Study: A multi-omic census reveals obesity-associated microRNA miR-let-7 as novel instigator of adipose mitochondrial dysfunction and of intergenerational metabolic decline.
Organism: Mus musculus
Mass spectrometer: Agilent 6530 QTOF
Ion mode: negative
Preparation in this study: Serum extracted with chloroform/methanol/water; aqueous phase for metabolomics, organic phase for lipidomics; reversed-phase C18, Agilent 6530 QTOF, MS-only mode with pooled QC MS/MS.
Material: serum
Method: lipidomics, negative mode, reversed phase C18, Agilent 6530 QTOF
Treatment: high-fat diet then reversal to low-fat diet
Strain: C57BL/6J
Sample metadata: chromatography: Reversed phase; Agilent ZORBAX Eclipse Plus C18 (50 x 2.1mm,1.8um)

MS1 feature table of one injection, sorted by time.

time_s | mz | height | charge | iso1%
165 | 497.286 | 1.1e3 | - | -
165 | 523.360 | 1.6e3 | - | -
165 | 771.249 | 1.2e3 | - | -
165 | 773.482 | 1.1e3 | - | -
165 | 417.313 | 1.1e3 | - | -
166 | 683.230 | 3.2e3 | - | -
166 | 347.220 | 2.7e3 | - | -
166 | 765.234 | 1.7e3 | 1 | 44
166 | 666.430 | 1.5e3 | - | -
166 | 511.225 | 1.2e3 | - | -
166 | 677.215 | 1.1e3 | - | -
167 | 1200.234 | 2.5e3 | 1 | 42
167 | 375.217 | 2.4e3 | - | -
167 | 459.212 | 2.4e3 | 1 | 38
167 | 689.248 | 2.2e3 | - | -
167 | 848.534 | 1.6e3 | 1 | 67
167 | 621.360 | 1.4e3 | - | -
167 | 1047.680 | 1.4e3 | 1 | 79
167 | 872.491 | 1.2e3 | - | -
167 | 985.454 | 1.2e3 | - | -
167 | 597.420 | 1.1e3 | - | -
167 | 447.346 | 1.1e3 | - | -
167 | 447.206 | 1.1e3 | - | -
167 | 497.214 | 2.7e3 | 1 | 30
167 | 459.216 | 2.7e3 | 1 | 34
167 | 883.675 | 2.5e3 | 1 | 63
167 | 421.245 | 2.4e3 | - | -
167 | 965.679 | 2.3e3 | 1 | 64
167 | 903.453 | 2.1e3 | 1 | 53
167 | 909.467 | 1.8e3 | 1 | 53
167 | 900.526 | 1.6e3 | 1 | 76
167 | 319.229 | 1.3e3 | - | -
167 | 959.660 | 1.3e3 | - | -
167 | 679.434 | 1.3e3 | 1 | 45
167 | 684.233 | 1.3e3 | - | -
167 | 343.245 | 1.2e3 | - | -
167 | 433.330 | 1.2e3 | - | -
168 | 1038.738 | 2.9e3 | 1 | 71
168 | 657.439 | 2.2e3 | 1 | 55
168 | 620.366 | 2.1e3 | - | -
168 | 740.501 | 2.0e3 | - | -
168 | 931.673 | 1.5e3 | 1 | 73
168 | 738.742 | 1.3e3 | - | -
168 | 741.450 | 1.2e3 | - | -
168 | 1086.738 | 1.1e3 | - | -
168 | 463.207 | 3.2e3 | 1 | 37
168 | 677.451 | 2.8e3 | 1 | 50
168 | 412.213 | 2.3e3 | - | -
168 | 429.225 | 1.9e3 | - | -
168 | 541.217 | 1.7e3 | - | -
168 | 469.260 | 1.6e3 | - | -
168 | 787.450 | 1.3e3 | - | -
168 | 668.395 | 1.2e3 | - | -
168 | 875.472 | 1.2e3 | 1 | 64
168 | 907.674 | 1.2e3 | 1 | 71
168 | 705.440 | 1.2e3 | - | -
168 | 567.223 | 1.1e3 | - | -
169 | 769.460 | 3.0e3 | 1 | 54
169 | 365.215 | 1.5e3 | - | -
169 | 503.253 | 1.5e3 | - | -
169 | 759.459 | 1.4e3 | - | -
169 | 1013.676 | 1.4e3 | 1 | 72
169 | 655.250 | 1.2e3 | - | -
169 | 531.345 | 1.1e3 | - | -
169 | 735.459 | 2.2e3 | - | -
169 | 277.190 | 2.0e3 | - | -
169 | 644.363 | 1.1e3 | - | -
170 | 388.212 | 2.6e3 | - | -
170 | 371.219 | 1.3e3 | - | -
170 | 521.228 | 1.2e3 | - | -
170 | 451.341 | 1.1e3 | - | -
170 | 291.199 | 2.1e3 | - | -
170 | 401.214 | 2.1e3 | - | -
170 | 631.241 | 1.7e3 | - | -
170 | 461.222 | 1.7e3 | - | -
170 | 469.253 | 1.6e3 | - | -
170 | 692.410 | 1.5e3 | - | -
171 | 543.227 | 1.7e3 | - | -
171 | 415.301 | 1.9e3 | - | -
172 | 325.184 | 1.4e3 | - | -
172 | 219.005 | 1.2e3 | - | -
172 | 479.372 | 2.7e3 | - | -
172 | 306.026 | 2.2e3 | - | -
172 | 223.140 | 1.4e3 | - | -
172 | 729.454 | 1.3e3 | - | -
173 | 431.235 | 1.7e3 | - | -
173 | 445.325 | 1.5e3 | - | -
173 | 441.248 | 1.5e3 | - | -
173 | 480.375 | 1.4e3 | - | -
174 | 101.003 | 2.1e3 | - | -
174 | 422.141 | 1.7e3 | - | -
174 | 844.536 | 1.4e3 | 1 | 84
174 | 381.229 | 1.2e3 | - | -
174 | 266.150 | 1.1e3 | - | -
174 | 703.005 | 1.1e3 | - | -
174 | 221.013 | 1.1e3 | - | -
174 | 493.335 | 2.7e3 | - | -
174 | 291.206 | 1.6e3 | - | -
175 | 499.172 | 3.0e3 | 1 | 31
175 | 636.423 | 1.8e3 | - | -
175 | 233.029 | 1.4e3 | - | -
175 | 373.011 | 1.3e3 | - | -
175 | 620.998 | 1.2e3 | - | -
175 | 217.122 | 1.8e3 | - | -
175 | 624.389 | 1.3e3 | 1 | 43
175 | 234.976 | 1.1e3 | - | -
176 | 423.149 | 1.8e3 | - | -
176 | 508.353 | 1.5e3 | - | -
176 | 627.018 | 2.0e3 | - | -
176 | 490.281 | 1.8e3 | - | -
176 | 101.934 | 1.3e3 | - | -
176 | 158.937 | 1.3e3 | - | -
177 | 574.411 | 1.5e3 | - | -
177 | 541.372 | 1.1e3 | - | -
177 | 633.034 | 1.2e3 | - | -
178 | 421.157 | 3.1e3 | - | -
178 | 311.172 | 1.3e3 | - | -
178 | 217.161 | 1.1e3 | - | -
178 | 576.429 | 2.1e3 | - | -
180 | 685.432 | 2.2e3 | 1 | 46
180 | 557.453 | 1.8e3 | - | -
180 | 375.180 | 1.5e3 | - | -
180 | 639.454 | 1.5e3 | 1 | 60
180 | 223.140 | 1.5e3 | - | -
180 | 283.032 | 1.4e3 | - | -
180 | 276.992 | 2.8e3 | - | -
180 | 735.469 | 1.5e3 | - | -
180 | 377.096 | 1.1e3 | - | -
181 | 405.222 | 2.2e3 | 1 | 32
181 | 225.006 | 2.1e3 | - | -
181 | 555.215 | 1.7e3 | 1 | 32
181 | 607.458 | 1.5e3 | - | -
181 | 642.419 | 1.4e3 | - | -
181 | 569.231 | 1.2e3 | - | -
181 | 398.243 | 1.1e3 | - | -
181 | 803.502 | 1.1e3 | 1 | 55
181 | 596.367 | 2.8e3 | - | -
181 | 454.117 | 2.4e3 | - | -
181 | 422.137 | 2.0e3 | - | -
181 | 597.363 | 1.9e3 | 1 | 43
181 | 689.466 | 1.9e3 | - | -
181 | 531.254 | 1.8e3 | - | -
181 | 631.429 | 1.8e3 | - | -
181 | 319.238 | 1.7e3 | - | -
181 | 423.136 | 1.4e3 | - | -
181 | 474.216 | 1.1e3 | - | -
182 | 975.682 | 3.2e3 | 1 | 61
182 | 354.210 | 2.5e3 | - | -
182 | 197.963 | 2.5e3 | - | -
182 | 610.436 | 2.4e3 | - | -
182 | 937.452 | 2.3e3 | 1 | 53
182 | 1057.684 | 1.9e3 | 1 | 70
182 | 477.198 | 1.9e3 | - | -
182 | 340.125 | 1.7e3 | - | -
182 | 352.219 | 1.6e3 | - | -
182 | 217.122 | 1.6e3 | - | -
182 | 571.208 | 1.4e3 | - | -
182 | 549.426 | 1.2e3 | - | -
182 | 669.426 | 1.2e3 | - | -
182 | 591.436 | 1.2e3 | - | -
182 | 721.459 | 1.1e3 | - | -
182 | 513.372 | 1.1e3 | - | -
182 | 1215.673 | 1.1e3 | - | -
182 | 116.972 | 3.1e3 | - | -
182 | 517.216 | 2.8e3 | - | -
182 | 887.661 | 2.7e3 | 1 | 62
182 | 479.253 | 2.6e3 | 1 | 40
182 | 449.248 | 2.3e3 | - | -
182 | 1133.669 | 1.6e3 | 1 | 70
182 | 675.457 | 1.6e3 | - | -
182 | 713.439 | 1.6e3 | 1 | 60
182 | 355.201 | 1.5e3 | - | -
182 | 1089.899 | 1.4e3 | 1 | 66
182 | 403.122 | 1.4e3 | - | -
182 | 653.213 | 1.3e3 | - | -
182 | 283.038 | 1.3e3 | - | -
182 | 666.250 | 1.3e3 | - | -
182 | 455.107 | 1.3e3 | - | -
182 | 482.152 | 1.2e3 | - | -
182 | 1139.684 | 1.2e3 | 1 | 74
182 | 377.091 | 1.2e3 | - | -
183 | 1176.235 | 3.1e3 | 1 | 46
183 | 422.214 | 2.2e3 | - | -
183 | 487.227 | 1.8e3 | - | -
183 | 179.056 | 1.7e3 | - | -
183 | 943.471 | 1.6e3 | 1 | 60
183 | 559.200 | 1.2e3 | - | -
183 | 857.473 | 1.1e3 | - | -
183 | 849.438 | 1.1e3 | - | -
183 | 741.233 | 2.4e3 | - | -
183 | 341.214 | 2.2e3 | - | -
183 | 225.002 | 1.9e3 | - | -
183 | 430.157 | 1.8e3 | - | -
183 | 401.134 | 1.7e3 | - | -
183 | 146.974 | 1.2e3 | - | -
184 | 323.219 | 3.1e3 | 1 | 20
184 | 224.024 | 3.0e3 | - | -
184 | 306.026 | 2.2e3 | - | -
184 | 751.525 | 1.6e3 | - | -
184 | 417.228 | 1.3e3 | - | -
184 | 447.346 | 1.9e3 | - | -
184 | 253.031 | 1.8e3 | - | -
184 | 665.468 | 1.6e3 | - | -
184 | 358.996 | 1.6e3 | - | -
184 | 335.034 | 1.6e3 | - | -
184 | 735.462 | 1.3e3 | - | -
185 | 823.237 | 1.6e3 | 1 | 42
185 | 835.516 | 1.1e3 | - | -
185 | 469.259 | 2.4e3 | 1 | 31
185 | 155.004 | 2.0e3 | - | -
185 | 747.250 | 1.6e3 | - | -
185 | 171.097 | 1.3e3 | - | -
186 | 509.329 | 3.2e3 | - | -
186 | 239.093 | 2.1e3 | - | -
186 | 325.184 | 1.2e3 | - | -
186 | 393.270 | 1.1e3 | - | -
186 | 291.007 | 1.5e3 | - | -
186 | 423.141 | 1.3e3 | - | -
186 | 373.013 | 1.1e3 | - | -
186 | 417.234 | 1.1e3 | - | -
186 | 510.341 | 1.1e3 | - | -
187 | 446.203 | 3.2e3 | - | -
187 | 417.319 | 2.9e3 | 1 | 33
187 | 627.016 | 1.9e3 | - | -
187 | 242.175 | 1.9e3 | - | -
187 | 293.243 | 1.6e3 | - | -
187 | 619.399 | 1.3e3 | - | -
187 | 300.010 | 1.1e3 | - | -
188 | 545.014 | 2.3e3 | - | -
188 | 551.030 | 2.0e3 | - | -
188 | 311.169 | 1.4e3 | - | -
188 | 101.934 | 1.2e3 | - | -
188 | 499.170 | 2.6e3 | 1 | 26
188 | 620.452 | 2.3e3 | - | -
188 | 759.493 | 1.7e3 | - | -
188 | 209.004 | 1.5e3 | - | -
188 | 792.858 | 1.2e3 | - | -
188 | 633.034 | 1.2e3 | - | -
188 | 146.970 | 1.1e3 | - | -
189 | 538.382 | 2.5e3 | - | -
189 | 217.121 | 1.7e3 | - | -
189 | 233.028 | 1.4e3 | - | -
189 | 538.997 | 1.1e3 | - | -
189 | 397.234 | 1.8e3 | - | -
191 | 493.255 | 2.7e3 | 1 | 40
191 | 576.429 | 2.1e3 | 1 | 50
191 | 723.472 | 1.9e3 | - | -
191 | 633.482 | 3.0e3 | 1 | 53
191 | 546.418 | 2.8e3 | 1 | 42
191 | 776.546 | 2.5e3 | 1 | 50
191 | 715.486 | 2.3e3 | 1 | 48
191 | 585.223 | 1.3e3 | - | -
191 | 203.027 | 1.1e3 | - | -
192 | 643.444 | 1.1e3 | - | -
192 | 639.270 | 1.1e3 | - | -
192 | 495.367 | 3.1e3 | 1 | 40
192 | 989.485 | 2.0e3 | 1 | 56
192 | 644.361 | 1.6e3 | - | -
192 | 345.263 | 1.3e3 | - | -
192 | 597.235 | 1.3e3 | - | -
193 | 503.215 | 2.4e3 | - | -
193 | 670.485 | 2.4e3 | - | -
193 | 780.538 | 2.2e3 | 1 | 49
193 | 765.468 | 1.9e3 | 1 | 61
193 | 721.456 | 1.5e3 | 1 | 53
193 | 351.245 | 1.1e3 | - | -
193 | 704.383 | 1.1e3 | - | -
193 | 752.488 | 1.1e3 | - | -
193 | 949.726 | 1.1e3 | 1 | 71
193 | 341.110 | 3.0e3 | - | -
193 | 505.268 | 2.8e3 | 1 | 39
193 | 448.234 | 2.7e3 | - | -
193 | 623.375 | 2.7e3 | 1 | 37
193 | 1135.732 | 2.5e3 | 1 | 73
193 | 581.229 | 2.5e3 | 1 | 34
193 | 341.202 | 2.4e3 | - | -
193 | 727.494 | 2.0e3 | 1 | 60
193 | 1193.961 | 1.6e3 | 1 | 96
193 | 1351.949 | 1.5e3 | 1 | 97
193 | 375.178 | 1.4e3 | - | -
193 | 1217.735 | 1.4e3 | 1 | 65
193 | 883.707 | 1.3e3 | 1 | 64
193 | 775.496 | 1.2e3 | - | -
193 | 403.125 | 1.2e3 | - | -
193 | 847.474 | 1.1e3 | - | -
193 | 725.448 | 1.1e3 | 1 | 64
193 | 1269.946 | 1.1e3 | 1 | 92
193 | 996.507 | 1.1e3 | - | -
193 | 422.206 | 1.1e3 | - | -
193 | 221.002 | 1.1e3 | - | -
194 | 683.461 | 3.2e3 | 1 | 45
194 | 610.264 | 3.1e3 | - | -
194 | 543.234 | 2.6e3 | 1 | 40
194 | 431.241 | 2.4e3 | - | -
194 | 422.133 | 2.0e3 | - | -
194 | 601.455 | 1.9e3 | - | -
194 | 179.056 | 1.7e3 | - | -
194 | 684.459 | 1.5e3 | - | -
194 | 1275.964 | 1.5e3 | 1 | 87
194 | 585.218 | 1.3e3 | - | -
194 | 118.969 | 1.2e3 | - | -
194 | 288.021 | 1.1e3 | - | -
194 | 603.447 | 1.1e3 | - | -
194 | 819.468 | 1.1e3 | - | -
194 | 381.225 | 2.3e3 | - | -
194 | 557.266 | 1.8e3 | 1 | 44
194 | 280.234 | 1.8e3 | - | -
194 | 155.001 | 1.7e3 | - | -
194 | 691.471 | 1.7e3 | 1 | 53
194 | 1211.716 | 1.6e3 | 1 | 83
194 | 424.265 | 1.3e3 | - | -
194 | 983.466 | 1.3e3 | - | -
194 | 803.465 | 1.2e3 | - | -
194 | 294.180 | 1.2e3 | - | -
195 | 609.478 | 2.4e3 | 1 | 49
195 | 431.235 | 2.2e3 | - | -
195 | 686.250 | 1.6e3 | - | -
195 | 469.255 | 1.5e3 | - | -
195 | 625.235 | 1.2e3 | - | -
195 | 325.185 | 1.1e3 | - | -
195 | 995.502 | 1.7e3 | - | -
195 | 715.471 | 1.4e3 | - | -
195 | 767.456 | 1.1e3 | - | -
196 | 767.248 | 2.2e3 | 1 | 39
196 | 449.360 | 1.6e3 | - | -
196 | 791.492 | 1.2e3 | 1 | 74
196 | 321.002 | 1.1e3 | - | -
196 | 397.227 | 1.1e3 | - | -
197 | 417.313 | 1.7e3 | - | -
197 | 513.241 | 1.6e3 | - | -
197 | 773.267 | 1.6e3 | - | -
197 | 849.249 | 1.5e3 | - | -
197 | 425.255 | 1.2e3 | - | -
197 | 647.416 | 1.9e3 | - | -
197 | 255.362 | 1.8e3 | - | -
197 | 151.001 | 1.3e3 | - | -
198 | 277.187 | 1.8e3 | - | -
198 | 430.155 | 1.2e3 | - | -
198 | 635.470 | 1.7e3 | - | -
199 | 422.139 | 1.7e3 | - | -
199 | 203.030 | 1.3e3 | - | -
199 | 171.098 | 1.3e3 | - | -
199 | 195.086 | 1.1e3 | - | -
200 | 293.180 | 2.9e3 | - | -
200 | 437.267 | 1.9e3 | 1 | 37
200 | 632.455 | 1.8e3 | 1 | 61
200 | 280.236 | 1.5e3 | - | -
200 | 849.535 | 1.2e3 | 1 | 68
200 | 421.156 | 2.8e3 | - | -
200 | 544.383 | 2.3e3 | 1 | 44
200 | 536.386 | 1.5e3 | - | -
200 | 300.009 | 1.4e3 | - | -
200 | 611.398 | 1.1e3 | - | -
200 | 202.028 | 1.1e3 | - | -
201 | 495.365 | 2.3e3 | - | -
201 | 335.035 | 1.2e3 | - | -
201 | 537.384 | 1.1e3 | - | -
202 | 790.564 | 2.3e3 | 1 | 56
202 | 731.473 | 1.6e3 | 1 | 49
202 | 138.020 | 1.3e3 | - | -
202 | 607.427 | 1.9e3 | 1 | 52
202 | 439.243 | 1.4e3 | - | -
202 | 423.148 | 1.4e3 | - | -
203 | 351.249 | 3.0e3 | - | -
203 | 642.438 | 2.1e3 | 1 | 52
203 | 495.270 | 1.9e3 | 1 | 35
203 | 158.938 | 1.4e3 | - | -
203 | 113.071 | 2.5e3 | - | -
203 | 397.226 | 1.3e3 | - | -
204 | 672.449 | 2.1e3 | - | -
204 | 671.452 | 1.9e3 | - | -
204 | 233.028 | 1.3e3 | - | -
204 | 747.468 | 1.4e3 | 1 | 56
204 | 388.030 | 1.4e3 | - | -
205 | 305.231 | 2.0e3 | - | -
206 | 638.439 | 2.5e3 | 1 | 42
206 | 614.445 | 1.4e3 | 1 | 53
207 | 223.141 | 1.5e3 | - | -
207 | 390.274 | 1.4e3 | - | -
207 | 146.971 | 1.1e3 | - | -
207 | 471.267 | 1.3e3 | - | -
208 | 217.120 | 1.7e3 | - | -
208 | 158.937 | 1.2e3 | - | -
209 | 239.096 | 2.3e3 | - | -
209 | 475.210 | 1.4e3 | - | -
209 | 195.083 | 1.2e3 | - | -
209 | 300.008 | 1.2e3 | - | -
210 | 446.210 | 2.5e3 | - | -
210 | 358.998 | 1.4e3 | - | -
210 | 703.443 | 1.4e3 | - | -
210 | 664.452 | 1.4e3 | - | -
210 | 369.301 | 1.3e3 | - | -
211 | 687.460 | 2.2e3 | - | -
211 | 449.358 | 1.3e3 | - | -
211 | 587.002 | 1.1e3 | - | -
211 | 233.029 | 1.3e3 | - | -
211 | 138.019 | 1.2e3 | - | -
212 | 684.887 | 1.2e3 | 2 | 98
212 | 598.445 | 1.1e3 | - | -
212 | 239.097 | 2.3e3 | - | -
